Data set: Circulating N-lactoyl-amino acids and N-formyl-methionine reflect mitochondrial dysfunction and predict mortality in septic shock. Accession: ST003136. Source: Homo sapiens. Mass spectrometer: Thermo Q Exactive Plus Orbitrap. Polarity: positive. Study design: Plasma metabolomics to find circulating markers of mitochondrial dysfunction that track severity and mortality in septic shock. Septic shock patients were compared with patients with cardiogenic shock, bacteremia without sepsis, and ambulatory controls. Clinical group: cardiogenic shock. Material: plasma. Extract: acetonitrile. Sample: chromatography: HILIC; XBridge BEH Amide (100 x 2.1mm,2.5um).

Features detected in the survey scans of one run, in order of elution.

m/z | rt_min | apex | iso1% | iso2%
274.910 | 5.72 | 5.4e5 | - | -
464.952 | 5.72 | 4.7e5 | - | -
361.019 | 5.72 | 4.4e5 | - | -
414.897 | 5.72 | 3.4e5 | - | -
137.984 | 5.72 | 3.0e5 | - | -
351.068 | 5.72 | 2.4e5 | - | -
328.035 | 5.74 | 7.1e5 | - | -
246.032 | 5.74 | 6.9e5 | - | -
282.071 | 5.74 | 6.3e5 | - | -
357.156 | 5.74 | 6.2e5 | - | -
156.042 | 5.74 | 5.9e5 | - | -
546.955 | 5.74 | 5.2e5 | - | -
628.958 | 5.74 | 4.9e5 | - | -
335.095 | 5.74 | 4.3e5 | - | -
255.032 | 5.74 | 3.6e5 | - | -
147.003 | 5.74 | 2.9e5 | - | -
722.941 | 5.74 | 2.6e5 | - | -
882.952 | 5.74 | 2.3e5 | - | -
244.005 | 5.76 | 1.0e6 | - | -
391.980 | 5.76 | 7.1e5 | - | -
257.143 | 5.76 | 6.8e5 | - | -
530.018 | 5.76 | 6.5e5 | - | -
473.983 | 5.76 | 6.1e5 | - | -
202.006 | 5.76 | 6.1e5 | - | -
78.046 | 5.76 | 5.9e5 | - | -
576.498 | 5.76 | 5.0e5 | - | -
389.973 | 5.76 | 4.5e5 | - | -
301.035 | 5.76 | 4.5e5 | - | -
710.961 | 5.76 | 4.5e5 | - | -
241.998 | 5.76 | 4.3e5 | - | -
637.988 | 5.76 | 4.2e5 | - | -
471.976 | 5.76 | 3.1e5 | - | -
719.989 | 5.76 | 3.0e5 | - | -
301.990 | 5.76 | 3.0e5 | - | -
534.974 | 5.76 | 2.8e5 | - | -
76.039 | 5.76 | 2.7e5 | - | -
792.963 | 5.76 | 2.7e5 | - | -
858.991 | 5.76 | 2.0e5 | - | -
448.015 | 5.78 | 8.5e5 | - | -
568.992 | 5.78 | 7.7e5 | - | -
